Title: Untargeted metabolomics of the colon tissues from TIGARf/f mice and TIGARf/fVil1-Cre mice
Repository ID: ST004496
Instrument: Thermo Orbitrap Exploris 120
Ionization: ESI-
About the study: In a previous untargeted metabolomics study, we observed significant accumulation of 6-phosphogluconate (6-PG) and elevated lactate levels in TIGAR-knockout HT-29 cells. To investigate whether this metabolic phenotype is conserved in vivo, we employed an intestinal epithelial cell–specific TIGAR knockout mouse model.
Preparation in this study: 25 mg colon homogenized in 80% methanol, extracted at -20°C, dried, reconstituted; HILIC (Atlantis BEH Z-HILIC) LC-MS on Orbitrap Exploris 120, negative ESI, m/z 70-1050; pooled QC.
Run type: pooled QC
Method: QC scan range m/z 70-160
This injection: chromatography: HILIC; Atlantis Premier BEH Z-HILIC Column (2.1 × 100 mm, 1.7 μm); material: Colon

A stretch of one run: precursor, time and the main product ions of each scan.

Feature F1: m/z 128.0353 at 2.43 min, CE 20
<peaks>
61.0467	3
79.8481	3
98.4966	2
128.0354	100
</peaks>

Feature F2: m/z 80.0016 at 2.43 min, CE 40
<peaks>
56.9466	2
65.9632	2
80.0015	100
</peaks>

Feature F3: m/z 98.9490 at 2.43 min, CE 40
<peaks>
56.9623	3
59.0141	10
71.0141	4
98.9492	100
</peaks>

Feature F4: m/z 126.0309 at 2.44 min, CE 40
<peaks>
50.8799	15
55.0303	19
96.6596	14
126.0310	100
</peaks>

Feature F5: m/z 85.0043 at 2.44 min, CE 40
<peaks>
58.2920	80
63.3060	83
65.6589	100
</peaks>

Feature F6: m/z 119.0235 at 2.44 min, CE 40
<peaks>
61.9884	49
66.0098	100
76.9702	91
79.9005	7
92.0131	20
93.0211	28
94.9808	30
101.0068	13
</peaks>

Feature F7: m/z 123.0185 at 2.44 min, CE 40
<peaks>
56.1733	18
60.8651	19
63.9033	19
123.0192	100
</peaks>

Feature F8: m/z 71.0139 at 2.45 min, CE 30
<peaks>
58.3119	22
71.0140	100
</peaks>

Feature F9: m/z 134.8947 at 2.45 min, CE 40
<peaks>
65.0144	5
66.0098	78
92.0257	17
93.0205	34
108.0317	39
108.0400	6
134.8947	100
</peaks>

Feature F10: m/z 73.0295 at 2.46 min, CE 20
<peaks>
51.0900	100
55.7625	86
65.8868	85
</peaks>

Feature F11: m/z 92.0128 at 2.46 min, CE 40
<peaks>
65.0145	100
66.0100	57
77.8151	15
</peaks>

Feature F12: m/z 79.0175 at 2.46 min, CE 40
<peaks>
78.6762	13
78.9189	66
79.0176	100
</peaks>

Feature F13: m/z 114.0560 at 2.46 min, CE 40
<peaks>
74.2229	13
114.0559	100
</peaks>

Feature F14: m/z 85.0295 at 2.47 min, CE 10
<peaks>
57.9934	63
85.0298	100
</peaks>

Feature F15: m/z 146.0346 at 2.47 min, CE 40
<peaks>
61.9884	100
66.0098	27
92.0129	6
118.0162	8
119.0241	7
146.0363	20
</peaks>

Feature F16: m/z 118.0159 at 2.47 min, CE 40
<peaks>
66.0100	9
90.0100	30
100.9255	4
118.0159	100
</peaks>

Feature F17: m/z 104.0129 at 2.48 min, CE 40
<peaks>
61.9886	6
64.9961	5
83.2920	6
85.6899	5
104.0130	100
</peaks>

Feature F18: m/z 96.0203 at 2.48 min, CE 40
<peaks>
54.2532	2
77.6375	2
96.0204	100
</peaks>

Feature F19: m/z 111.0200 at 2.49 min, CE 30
<peaks>
52.1008	6
53.2498	6
53.4373	6
65.7686	8
111.0203	100
</peaks>

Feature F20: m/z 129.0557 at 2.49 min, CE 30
<peaks>
62.0443	62
129.0562	100
</peaks>

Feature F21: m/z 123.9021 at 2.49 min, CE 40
<peaks>
59.0141	10
79.9577	11
123.9021	100
</peaks>

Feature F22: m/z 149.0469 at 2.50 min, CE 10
<peaks>
58.0673	13
61.9885	54
63.9928	44
149.0473	100
</peaks>

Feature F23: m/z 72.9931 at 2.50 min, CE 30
<peaks>
52.4982	21
59.3651	21
72.9933	100
</peaks>

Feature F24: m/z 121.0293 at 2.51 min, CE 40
<peaks>
65.0145	17
93.0211	20
94.0239	29
121.0284	100
</peaks>

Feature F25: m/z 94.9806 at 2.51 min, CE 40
<peaks>
66.0980	21
76.9700	98
94.9806	100
</peaks>

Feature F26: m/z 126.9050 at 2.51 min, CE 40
<peaks>
59.0139	7
102.0647	2
126.9051	100
</peaks>

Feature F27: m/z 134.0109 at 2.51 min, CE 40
<peaks>
66.0098	56
92.0256	23
107.0236	30
107.0362	100
134.0117	77
</peaks>

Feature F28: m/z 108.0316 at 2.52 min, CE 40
<peaks>
66.0097	100
82.8280	20
108.0316	87
</peaks>

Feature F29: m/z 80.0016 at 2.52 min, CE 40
<peaks>
57.0825	13
57.9973	15
58.9299	11
64.9234	15
80.0017	100
</peaks>

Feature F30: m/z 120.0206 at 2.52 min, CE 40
<peaks>
61.9883	55
66.0098	11
93.0207	100
</peaks>

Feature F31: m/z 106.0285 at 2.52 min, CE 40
<peaks>
50.0524	23
77.0295	26
106.0289	100
</peaks>

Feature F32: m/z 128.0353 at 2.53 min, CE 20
<peaks>
51.1367	3
75.2207	2
79.7327	3
128.0355	100
</peaks>

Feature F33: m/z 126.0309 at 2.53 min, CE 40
<peaks>
55.0303	22
61.7440	13
106.3661	16
117.4494	13
126.0312	100
</peaks>

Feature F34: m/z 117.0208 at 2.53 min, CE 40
<peaks>
59.0139	5
90.0098	11
99.9258	33
117.0207	100
</peaks>

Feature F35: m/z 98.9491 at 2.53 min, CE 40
<peaks>
59.0140	7
98.9490	100
</peaks>

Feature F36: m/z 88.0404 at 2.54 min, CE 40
<peaks>
83.9588	3
84.9823	4
88.0404	100
</peaks>

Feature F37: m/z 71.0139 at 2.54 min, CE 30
<peaks>
71.0138	100
</peaks>

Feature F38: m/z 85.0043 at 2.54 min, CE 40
<peaks>
50.8461	100
66.0124	76
76.5423	85
</peaks>

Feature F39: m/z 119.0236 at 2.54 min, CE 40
<peaks>
60.9753	9
61.9882	52
64.0070	11
66.0097	100
76.9700	98
92.0129	23
93.0206	48
94.9808	20
101.0066	16
</peaks>

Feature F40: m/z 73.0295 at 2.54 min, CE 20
<peaks>
50.5840	75
57.9932	100
70.6014	64
</peaks>
